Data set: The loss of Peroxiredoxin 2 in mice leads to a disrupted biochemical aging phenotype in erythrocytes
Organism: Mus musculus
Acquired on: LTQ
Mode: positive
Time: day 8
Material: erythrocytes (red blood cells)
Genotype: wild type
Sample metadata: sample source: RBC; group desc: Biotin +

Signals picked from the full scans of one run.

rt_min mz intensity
4.43 806.7 1.4e4
4.44 826.9 1.7e4
4.44 598.2 1.4e4
4.44 445.4 1.3e4
4.44 344.2 1.2e4
4.45 410.8 4.2e4
4.45 810.4 2.6e4
4.45 413.0 2.1e4
4.45 328.2 2.0e4
4.45 611.1 1.7e4
4.45 369.3 1.3e4
4.46 426.1 6.2e4
4.46 431.3 3.5e4
4.46 456.2 2.4e4
4.46 625.9 1.8e4
4.47 315.2 2.2e4
4.47 353.3 1.5e4
4.47 504.1 1.2e4
4.47 347.2 3.3e4
4.47 425.5 2.1e4
4.47 348.2 1.7e4
4.47 352.2 1.7e4
4.47 620.2 1.1e4
4.47 414.4 1.0e4
4.48 408.8 3.4e4
4.48 115.2 2.2e4
4.48 390.5 1.4e4
4.48 108.2 1.1e4
4.48 423.2 1.1e4
4.48 640.7 1.1e4
4.48 834.3 9.9e3
4.49 220.1 5.0e4
4.49 192.1 3.4e4
4.49 805.3 2.4e4
4.49 323.3 2.3e4
4.49 826.5 1.2e4
4.50 411.8 8.0e4
4.50 811.0 6.1e4
4.50 522.9 1.7e4
4.50 310.1 1.2e4
4.50 510.0 1.1e4
4.50 386.4 1.1e4
4.50 597.0 1.0e4
4.50 230.1 2.8e4
4.50 403.4 1.9e4
4.50 407.4 1.5e4
4.51 177.0 5.0e4
4.51 252.1 1.5e4
4.51 507.0 1.4e4
4.51 664.2 1.0e4
4.52 376.8 1.2e4
4.52 376.1 1.1e4
4.52 505.2 1.0e4
4.52 470.1 8.6e4
4.52 410.3 4.8e4
4.52 475.2 3.7e4
4.53 409.1 3.0e4
4.53 412.6 2.5e4
4.53 476.3 2.0e4
4.53 292.2 1.8e4
4.53 384.2 1.6e4
4.53 805.7 1.5e4
4.53 503.8 1.5e4
4.53 514.2 1.5e4
4.53 804.9 1.4e4
4.53 526.4 1.2e4
4.53 350.1 1.0e4
4.54 214.1 4.1e4
4.54 270.1 3.9e4
4.54 236.1 3.2e4
4.54 133.1 2.8e4
4.54 290.1 2.4e4
4.54 522.5 1.8e4
4.54 291.2 1.6e4
4.54 519.3 1.5e4
4.54 318.1 1.3e4
4.54 699.6 1.1e4
4.55 129.1 6.7e4
4.55 385.3 2.2e4
4.56 233.2 3.7e4
4.56 343.1 1.9e4
4.56 539.9 1.5e4
4.56 407.3 1.4e4
4.56 341.2 1.3e4
4.56 528.0 1.2e4
4.56 547.6 1.2e4
4.57 628.9 1.1e4
4.57 232.1 5.3e4
4.57 619.2 1.7e4
4.57 293.2 1.4e4
4.57 320.1 1.2e4
4.57 365.2 1.0e4
4.57 553.6 1.0e4
4.58 210.1 6.6e4
4.58 208.1 5.5e4
4.58 433.3 2.1e4
4.58 254.1 2.1e4
4.58 296.2 1.7e4
4.58 434.2 1.5e4
4.58 625.0 1.4e4
